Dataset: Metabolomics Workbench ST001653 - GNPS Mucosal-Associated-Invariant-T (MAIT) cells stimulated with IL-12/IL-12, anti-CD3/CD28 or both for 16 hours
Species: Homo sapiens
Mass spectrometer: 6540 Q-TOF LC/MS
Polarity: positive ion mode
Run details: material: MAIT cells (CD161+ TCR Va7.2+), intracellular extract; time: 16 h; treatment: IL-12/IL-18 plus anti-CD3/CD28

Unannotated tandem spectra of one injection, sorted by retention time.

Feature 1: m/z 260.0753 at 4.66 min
82.0117 92
84.9597 68
111.8911 23
135.0527 100
144.9591 31
145.1425 17
157.9227 95
198.9280 74
200.9226 44
212.8887 19

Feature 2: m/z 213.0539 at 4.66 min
72.9361 100
97.0202 15
100.9918 40
118.9209 24
127.0842 16
128.9514 41
128.9847 81
129.0092 14
139.9654 30
140.9595 70

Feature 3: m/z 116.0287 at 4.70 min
70.0640 26
70.9930 14
72.0799 49
74.9310 59
74.9995 12
86.0196 100
86.0445 10
90.9042 41
91.0537 84
91.1093 6

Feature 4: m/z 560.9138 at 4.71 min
136.0603 100
332.8314 47
364.0807 35
397.7994 33
465.9791 45
473.7712 28
501.9030 52
503.7169 44
504.9943 46
560.9160 30

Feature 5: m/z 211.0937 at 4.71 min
70.9799 35
89.0575 68
96.9954 54
101.9376 65
122.9668 78
124.9661 55
138.9600 35
140.9151 58
140.9665 100
167.0400 63

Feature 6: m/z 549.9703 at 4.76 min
136.0614 100
361.7316 40
436.2396 19
454.1801 58
475.2162 22
498.8492 23
505.6769 33
525.7302 37
531.9610 97
532.9561 56

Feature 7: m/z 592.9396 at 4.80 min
119.0376 35
136.0586 54
137.0643 100
442.8537 18
462.8834 82
463.8793 20
516.4158 18
560.9086 93
561.0315 21
562.9117 46

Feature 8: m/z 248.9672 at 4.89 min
67.9801 94
84.0452 95
96.9345 92
110.0944 48
161.0769 97
185.9054 37
186.8795 64
198.9289 36
200.9252 43
234.1315 100

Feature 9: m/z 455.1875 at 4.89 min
84.8723 19
97.0273 51
97.0470 9
137.0838 100
151.0472 69
353.8062 33
359.7732 11
377.8279 27
396.4466 20
455.1907 85

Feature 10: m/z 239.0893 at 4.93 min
112.0314 100
120.9513 45
127.9991 27
143.8909 69
153.0520 42
171.0598 33
172.8597 51
180.8671 34
194.0778 42
216.8943 43

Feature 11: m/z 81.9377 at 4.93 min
65.9629 35
66.3045 19
76.4855 100
76.5224 6

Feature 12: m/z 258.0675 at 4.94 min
83.9750 38
101.9467 18
118.9195 41
128.0010 100
132.0999 20
158.0139 22
198.9296 55
218.9965 19
234.8481 22
242.1724 27

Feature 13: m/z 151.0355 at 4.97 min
66.0192 100
68.0644 9
68.9811 51
69.9851 27
84.9932 11
85.9364 12
98.9844 5
104.9587 7

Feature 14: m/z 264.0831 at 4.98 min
70.0417 49
96.9605 58
106.0845 36
134.0214 92
146.8571 43
166.9394 27
192.9427 26
206.9932 42
216.0583 41
216.9319 100

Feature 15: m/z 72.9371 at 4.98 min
61.4307 100

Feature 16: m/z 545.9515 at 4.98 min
152.0549 100
164.0574 62
296.8632 97
346.0053 43
388.0539 35
398.0418 28
447.9350 28
486.3429 92
491.8860 51
528.7851 96

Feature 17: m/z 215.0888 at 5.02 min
64.8864 11
82.9789 47
114.9635 21
118.1481 11
124.8285 23
128.9857 90
132.8997 43
198.9288 100
200.1137 25
202.1047 55

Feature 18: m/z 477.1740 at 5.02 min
86.0948 32
258.0634 60
260.0593 26
336.9970 40
347.1069 41
355.8259 37
424.8975 28
432.1126 31
460.1639 43
477.1765 100

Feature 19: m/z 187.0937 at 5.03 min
69.0698 59
82.9778 79
83.9760 67
84.9586 70
101.0955 6
101.1307 8
129.0128 100
140.0376 63
140.0684 8
170.9774 26

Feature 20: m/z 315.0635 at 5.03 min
103.1240 33
116.0668 40
145.9861 28
152.0575 86
165.9946 39
216.0347 100
227.7353 36
258.0694 40
262.0345 40
279.8625 90

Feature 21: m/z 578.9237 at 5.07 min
136.0608 100
396.8483 20
449.8021 30
458.3916 12
507.9393 15
523.2189 34
526.6407 31
532.9603 15
547.7572 18
561.9171 20

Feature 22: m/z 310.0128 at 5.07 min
83.0482 66
136.0606 100
167.2030 22
219.0297 41
222.1201 90
226.0143 71
232.8682 56
254.8375 47
256.0399 27
301.0456 52

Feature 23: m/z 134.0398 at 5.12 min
60.9858 43
61.0083 7
64.9269 19
64.9487 36
70.9576 34
75.0015 70
92.8994 100
106.0639 30
118.9206 18

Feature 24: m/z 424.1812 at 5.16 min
70.0641 93
170.0125 100
172.0609 72
219.0836 76
287.9133 78
324.0557 76
342.7736 61
350.1324 55
373.7952 51
389.7570 51

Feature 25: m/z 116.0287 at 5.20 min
60.9854 100
61.0171 5
70.0667 68
72.9367 83
73.0846 43
74.0360 7
75.0025 85
86.0181 53
88.9435 49
90.9014 24

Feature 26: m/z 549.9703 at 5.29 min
97.0271 18
119.0354 37
136.0616 100
300.8868 21
434.8361 11
442.2497 32
453.1933 34
513.9434 23
531.9573 20
533.9681 17

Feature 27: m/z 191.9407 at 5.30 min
89.0590 100
104.9582 23
105.9969 4
113.9600 20
122.9678 36
134.0975 31
136.0711 7
148.9550 18
150.9111 9
152.9018 17

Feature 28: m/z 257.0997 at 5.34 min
114.0895 14
126.9121 9
129.8762 13
136.0608 27
153.9161 10
186.9231 10
198.9286 100
198.9905 18
215.1179 20
216.8259 19

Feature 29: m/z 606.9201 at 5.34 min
136.0605 100
152.0538 66
173.0656 28
397.8593 55
422.8961 20
446.8878 20
462.8723 21
530.7483 15
560.9190 87
566.0422 19

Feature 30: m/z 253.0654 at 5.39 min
84.9591 42
96.9589 28
97.9039 23
133.1720 33
184.8593 17
197.0142 100
234.8678 21
253.0644 33

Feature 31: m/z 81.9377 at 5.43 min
81.9383 100

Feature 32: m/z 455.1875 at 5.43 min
177.0624 36
306.8489 40
351.8026 53
369.7942 32
380.7751 59
394.3502 35
402.2353 84
418.7524 36
420.8083 62
455.1898 100

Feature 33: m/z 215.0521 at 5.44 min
84.9589 100
102.9302 22
122.9113 54
138.9708 27
139.9907 41
140.0226 4
180.9193 35
198.9293 77
199.1505 5

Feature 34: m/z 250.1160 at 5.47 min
64.0151 53
73.0639 53
97.0282 64
105.1104 65
120.9552 49
130.8258 28
148.0423 62
165.1104 53
167.1422 24
209.0756 100

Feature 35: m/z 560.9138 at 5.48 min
97.0290 44
113.0588 48
136.0595 100
379.9276 11
445.8965 33
447.8544 15
449.8888 28
461.1302 17
507.7383 27
560.9173 26

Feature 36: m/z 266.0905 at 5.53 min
110.0697 59
110.9895 85
135.9702 39
152.9028 91
158.9767 38
182.9353 45
183.0324 76
188.9060 100
194.1140 48
236.9611 37

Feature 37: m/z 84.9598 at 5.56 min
60.9861 100
61.0192 7
66.9515 36
66.9854 7
67.0912 17

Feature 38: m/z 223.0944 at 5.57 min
93.9756 11
97.9449 100
114.9452 15
124.0205 21
133.9149 18
136.9308 33
137.9631 52
149.0253 42
153.9063 19
154.9101 11

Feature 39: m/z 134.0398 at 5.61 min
60.9870 100
75.0014 57
81.0441 11
88.0359 20
92.8998 67
94.9010 19

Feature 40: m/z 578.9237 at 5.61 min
136.0600 100
283.8796 13
408.1692 14
408.8306 16
501.3596 52
509.6562 28
510.9554 15
542.9063 56
560.9140 42
563.2918 51

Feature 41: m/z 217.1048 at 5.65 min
68.9820 42
69.0321 40
84.9589 26
100.8585 18
112.9888 39
130.0482 45
135.1150 42
178.9091 18
208.9258 28
217.1029 100

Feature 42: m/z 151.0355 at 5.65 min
60.9879 48
61.0103 4
64.9595 14
66.0182 48
68.9816 100
104.9561 27
109.9616 15
111.9351 31
132.0020 9

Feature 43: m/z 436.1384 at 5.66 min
111.0438 73
162.0201 73
285.7171 74
308.1038 100
334.9394 88
361.7889 88
381.8764 29
386.3257 71
394.7571 44
399.8408 70

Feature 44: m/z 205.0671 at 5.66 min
84.9602 100
96.9586 33
96.9770 6
131.9241 14
159.0912 37

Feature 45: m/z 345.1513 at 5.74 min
71.0474 56
109.0757 92
113.9634 100
114.9752 22
136.0578 19
164.0584 45
225.1257 61
274.8020 16
286.8419 43
293.8532 27

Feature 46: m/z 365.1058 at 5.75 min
114.0298 45
122.0598 33
152.0528 32
175.0294 24
256.3214 34
287.8326 82
289.8424 100
302.7963 25
306.1052 39
365.1046 72

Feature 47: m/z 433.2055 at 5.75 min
111.0427 100
155.0697 70
168.0439 39
212.7540 22
233.0954 22
289.0840 86
321.8504 55
350.2672 93
378.1772 62
378.8453 25

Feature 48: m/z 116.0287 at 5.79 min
68.0092 14
72.0791 73
72.9368 100
72.9859 54
74.9303 87
100.1131 72

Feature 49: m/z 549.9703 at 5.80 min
136.0603 46
137.0638 43
369.3649 23
378.8925 98
453.7940 78
456.3863 65
472.7671 26
481.1303 29
531.9603 100
532.9647 26

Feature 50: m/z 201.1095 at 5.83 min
62.0586 93
81.0703 59
84.0826 39
84.9616 67
85.0647 43
89.9384 53
98.9741 89
102.0910 100
152.9774 36
201.1083 68

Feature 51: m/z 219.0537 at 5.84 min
70.9806 29
84.9619 21
112.9901 62
113.9842 50
115.0048 100
116.0093 43
131.9136 42
136.9310 25
139.9497 38
160.9100 65

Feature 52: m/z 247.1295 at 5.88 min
74.0226 100
98.0586 45
106.0923 54
122.0703 55
128.8745 64
140.9135 36
172.9354 60
182.9357 51
198.9285 44
229.8463 53

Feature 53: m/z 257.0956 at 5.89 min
71.0165 14
88.0735 19
95.0601 52
109.0882 11
109.9895 36
160.8863 15
170.9254 9
189.8724 100
214.0623 64
247.9802 20

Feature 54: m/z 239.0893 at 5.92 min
65.0356 50
67.0116 35
76.9266 87
131.0615 20
155.0241 77
162.0506 100
162.0814 13
167.9121 98
222.9131 46
222.9982 12

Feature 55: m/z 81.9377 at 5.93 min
65.9659 47
78.1265 23
78.1440 5
81.9378 100

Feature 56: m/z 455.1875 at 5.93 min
86.0935 21
198.0223 36
332.3463 20
349.8029 42
358.7444 65
360.8091 27
377.8240 61
379.8215 10
398.7829 100
455.1882 99

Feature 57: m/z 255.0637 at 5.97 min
79.9116 18
93.9739 35
102.1048 6
170.9261 70
173.8600 7
198.9268 100
216.9381 15

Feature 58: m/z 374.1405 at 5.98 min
108.0427 59
116.0692 86
149.0636 75
260.9076 99
261.9522 43
280.8865 52
286.7961 100
289.8055 67
320.0469 88
374.1357 79

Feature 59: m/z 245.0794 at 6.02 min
68.9798 60
92.9666 65
95.9651 33
129.0997 64
174.1234 23
180.1598 26
183.0200 43
187.8866 100
203.8159 72
213.0696 52

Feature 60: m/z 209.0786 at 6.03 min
71.9287 77
84.9595 36
98.9599 47
122.9666 49
126.8695 30
149.9077 31
152.9776 100
167.9225 30
169.0141 22
201.1411 22

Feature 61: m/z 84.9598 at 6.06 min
75.4793 37
77.5272 16
77.7356 94
84.9586 100

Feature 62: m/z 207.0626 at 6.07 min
67.0546 90
81.9510 42
84.9600 89
90.9766 74
91.0053 5
96.9355 28
149.9062 100
149.9475 10
150.9133 38
166.9534 33

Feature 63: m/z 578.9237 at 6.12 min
86.0586 74
136.0592 55
152.0576 52
250.8770 85
355.0724 46
441.7683 87
464.8704 45
466.9613 57
475.8825 40
513.2429 100

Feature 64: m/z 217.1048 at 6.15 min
84.9604 44
112.9908 100
113.9931 41
129.0225 36
136.9303 56
171.0305 28
177.1193 23
178.9077 39
198.9301 56
217.1073 40

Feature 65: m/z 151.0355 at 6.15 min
66.0184 51
66.9335 57
68.9320 31
68.9830 100
70.9809 27
80.0499 50
96.9350 21
110.0077 17
116.9303 26
122.9659 15

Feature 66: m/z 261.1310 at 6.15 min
80.9475 40
84.9603 100
115.9336 13
132.9560 67
136.0587 33
151.0158 28
156.8872 38
196.9418 15
225.9406 27
230.9602 51

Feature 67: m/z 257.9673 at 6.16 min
80.0285 43
84.9592 69
124.0756 90
180.9186 44
198.9299 66
199.9292 100
218.9180 23
221.9450 44
241.9009 38
246.1485 78

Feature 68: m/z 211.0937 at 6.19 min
72.9366 28
74.0278 11
80.9473 39
101.9357 31
114.0639 29
121.0242 5
149.9075 23
152.9775 100
156.0893 65
156.9712 7

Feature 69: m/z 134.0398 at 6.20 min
60.9859 69
61.0088 6
70.0936 8
75.0016 100
75.0386 5
76.9269 9
79.0536 8
92.8996 27
93.0136 28
116.9288 6

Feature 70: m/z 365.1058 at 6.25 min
131.9267 46
185.0396 100
194.8623 35
211.0243 51
216.9427 52
279.1271 21
288.8297 89
308.7931 27
325.1944 45
326.7670 69

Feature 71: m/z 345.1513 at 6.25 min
72.9333 28
84.9590 55
170.1152 60
176.9857 57
215.8687 49
250.8303 45
290.0986 30
303.8274 100
336.7484 71
345.1534 59

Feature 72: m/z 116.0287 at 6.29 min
75.0025 40
75.0779 26
76.9249 10
77.0223 14
88.9512 100
113.1465 16

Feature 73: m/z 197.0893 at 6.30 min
67.8987 11
84.9574 21
98.9529 24
111.9665 59
120.9527 30
121.9539 100
136.0765 35
138.9621 71
150.9622 69
156.9292 50

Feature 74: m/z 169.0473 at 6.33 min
71.9278 36
81.9500 61
86.9547 30
88.9072 30
88.9793 24
96.9353 31
97.9351 41
109.0660 50
120.9519 100
122.9665 34

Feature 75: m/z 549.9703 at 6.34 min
97.0285 52
136.0602 100
136.0943 10
186.0240 6
300.8876 18
437.7018 9
461.7798 14
468.7371 8
516.9176 5
531.9634 22

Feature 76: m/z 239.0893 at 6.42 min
72.9353 47
93.9717 35
113.9626 23
130.8872 18
136.9651 57
138.9840 100
156.9953 29
177.0644 42
208.0837 20
223.0546 22

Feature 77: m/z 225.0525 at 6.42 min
65.0374 54
123.0096 100
124.0320 39
125.9944 57
139.0785 61
166.1019 14
168.0029 52
182.0563 60
185.0130 92
192.9740 58

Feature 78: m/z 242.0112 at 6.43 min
125.9764 26
127.9933 29
138.9821 44
155.9105 63
156.0529 16
156.9933 100
168.0293 32
181.0109 38
184.0923 16
232.8672 24

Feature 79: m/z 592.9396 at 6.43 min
136.0611 100
137.0632 33
152.0536 25
335.0067 35
409.8036 41
475.8819 25
516.8130 31
560.9135 32
561.9117 29
576.9016 26

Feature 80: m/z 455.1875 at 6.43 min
114.0549 100
136.0626 24
140.9930 34
200.2518 33
221.0195 32
339.2090 33
359.8243 48
391.7224 18
397.7222 62
455.1826 75

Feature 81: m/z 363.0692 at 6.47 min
116.0345 54
136.0589 39
142.9380 34
152.0598 28
195.2382 19
250.9063 17
262.9632 24
301.8111 29
326.8800 14
363.0667 100

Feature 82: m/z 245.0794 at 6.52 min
79.0527 24
88.0740 31
131.0529 24
132.0666 18
136.9314 93
156.9399 71
186.1233 26
195.8872 68
198.9294 100
226.1369 21

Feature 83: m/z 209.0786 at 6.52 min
120.9520 20
122.9689 55
122.9917 11
149.9074 54
152.9766 19
153.0199 100
163.9922 11
164.1032 29
167.9133 69
200.8789 64

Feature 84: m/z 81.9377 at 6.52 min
61.9266 22
69.9556 26
81.9355 100

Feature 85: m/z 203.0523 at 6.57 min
72.0788 11
73.9443 22
93.9741 28
110.9799 13
115.9714 40
138.9597 62
140.9597 23
145.0873 69
159.0933 100
159.1259 14

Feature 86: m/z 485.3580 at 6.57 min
69.0328 100
80.9474 58
80.9908 40
136.0609 81
184.1667 44
264.0160 65
366.7291 64
375.2617 71
468.7369 43
485.3568 93

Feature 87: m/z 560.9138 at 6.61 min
96.8996 31
136.0623 34
312.8333 29
414.9721 100
428.8786 55
443.2426 61
475.4124 49
508.7647 34
515.7568 82
544.6967 42

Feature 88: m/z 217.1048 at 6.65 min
84.0794 25
118.0623 41
136.9291 22
157.8950 35
160.9085 16
162.9705 10
176.8799 64
182.9083 28
198.8669 16
198.9295 100

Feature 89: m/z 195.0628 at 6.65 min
70.9511 54
84.9588 57
92.9651 23
96.9376 54
97.9905 34
105.0329 100
119.8727 22
121.0300 51
123.9678 30
138.9643 57

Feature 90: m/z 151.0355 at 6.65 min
60.9868 15
66.0189 100
66.9482 10
67.9335 22
68.9813 53
69.0050 5
84.9607 16
102.0124 7
135.0117 21

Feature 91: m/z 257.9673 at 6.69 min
85.0647 95
104.1080 26
130.9999 51
138.9629 100
159.0840 19
176.9097 57
216.9104 24
224.9928 13
229.0235 7
230.9477 8

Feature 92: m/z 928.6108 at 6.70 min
169.9023 28
226.9492 34
721.3606 38
744.6453 27
797.6104 72
849.5246 24
852.6403 30
853.5479 100
873.6603 22
874.7227 45

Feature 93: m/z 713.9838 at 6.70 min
453.2663 11
580.4434 12
617.8791 49
622.1340 28
639.1313 13
642.0721 13
670.2781 42
670.8131 100
674.6516 11
704.2523 41

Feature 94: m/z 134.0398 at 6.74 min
60.9853 38
60.9975 9
62.9800 100
63.0280 5
74.9995 36
93.0162 15
102.0112 98
103.1023 8
118.9181 94

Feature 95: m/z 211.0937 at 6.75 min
66.0177 34
109.9792 100
118.9211 73
122.9656 50
124.9918 48
138.9623 79
154.0516 74
193.0275 66
194.0359 29
194.1863 58

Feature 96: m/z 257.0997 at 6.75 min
60.0429 25
66.0100 35
87.0018 77
154.0841 48
177.8802 93
177.9212 59
185.0355 45
198.9305 100
199.0119 21
199.8779 34

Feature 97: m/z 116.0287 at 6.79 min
68.0072 75
68.0424 6
70.0640 100
70.0973 7
72.0811 49
72.9361 94
72.9868 41
75.0009 21
75.1080 6
92.0014 21

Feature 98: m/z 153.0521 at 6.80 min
67.9334 100
67.9714 8
70.0644 35
70.9776 57
71.0016 6
72.9357 88
104.9598 46
128.0827 12

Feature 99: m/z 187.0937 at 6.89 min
60.9360 21
99.9698 76
100.9567 45
101.9627 37
101.9796 7
111.0450 52
122.9668 100
123.0572 7
124.9012 41
152.9741 38

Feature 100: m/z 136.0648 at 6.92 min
62.9832 41
76.9966 44
77.0400 100
81.9371 47
95.9520 81
118.9191 64
119.0318 35
120.0385 25
120.9518 24
130.9065 52
